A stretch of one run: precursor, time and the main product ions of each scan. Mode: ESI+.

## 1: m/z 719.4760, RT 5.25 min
# Mass	INTENSITY
184.0729	573
219.1726	559
301.1381	55
441.2946	176
496.2714	45
616.1773	170
617.1802	999
659.4966	51
702.4425	720
719.4729	947

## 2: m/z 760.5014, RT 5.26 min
# Mass	INTENSITY
184.0728	433
308.2925	49
309.2981	54
482.4023	51
619.4639	50
698.4747	41
701.5566	189
702.5563	999
725.5186	50
743.5480	108

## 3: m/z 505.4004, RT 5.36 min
# Mass	INTENSITY
59.0619	249
165.0917	55
167.0670	19
179.1012	19
392.2759	28
392.2971	82
445.3674	61
487.4292	63
503.7957	64
505.4027	999

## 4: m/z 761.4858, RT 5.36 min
# Mass	INTENSITY
219.1736	555
314.2806	69
549.4797	69
550.4879	263
632.3267	106
688.4028	270
703.5651	44
744.4471	111
744.4744	54
761.4965	999

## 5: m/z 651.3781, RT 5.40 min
# Mass	INTENSITY
159.0791	186
175.0182	54
215.1404	77
231.0781	77
253.1232	107
261.1115	52
309.1848	48
539.2621	111
595.3203	597
651.3807	999

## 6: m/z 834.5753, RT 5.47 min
# Mass	INTENSITY
293.2248	22
311.2365	48
313.2738	280
385.2750	45
489.3053	27
561.3074	24
623.5070	29
641.5153	102
649.5194	31
834.5713	999

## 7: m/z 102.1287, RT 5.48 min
# Mass	INTENSITY
60.0466	999
60.0827	276
102.1271	971

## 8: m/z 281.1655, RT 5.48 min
# Mass	INTENSITY
149.0222	533
150.0256	816
151.0276	999
206.0908	87
207.0914	170
281.1656	246

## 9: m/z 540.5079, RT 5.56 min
# Mass	INTENSITY
59.0617	125
88.1115	42
262.1291	41
453.3854	43
464.4437	33
480.3750	45
505.4584	68
522.4675	35
523.4036	35
540.5110	999

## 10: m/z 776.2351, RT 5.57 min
# Mass	INTENSITY
355.0697	277
371.1009	317
429.0873	128
445.1200	182
503.1079	110
593.4504	259
717.4458	249
730.5322	323
741.1929	145
776.2319	999

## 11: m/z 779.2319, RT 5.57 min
# Mass	INTENSITY
184.0731	387
355.0723	73
373.0973	91
644.4743	80
730.5362	457
731.5408	459
744.2018	99
752.5178	442
753.5248	417
779.2307	999

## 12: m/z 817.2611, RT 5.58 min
# Mass	INTENSITY
179.1078	175
184.0710	282
219.1742	400
730.5363	872
800.5274	276
804.5540	190
805.5546	376
806.5640	292
807.5642	124
817.2581	999

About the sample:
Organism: Mus musculus
Material: plasma
Time: 24 weeks of age
Treatment: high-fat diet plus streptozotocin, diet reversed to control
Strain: C57BL/6
Study: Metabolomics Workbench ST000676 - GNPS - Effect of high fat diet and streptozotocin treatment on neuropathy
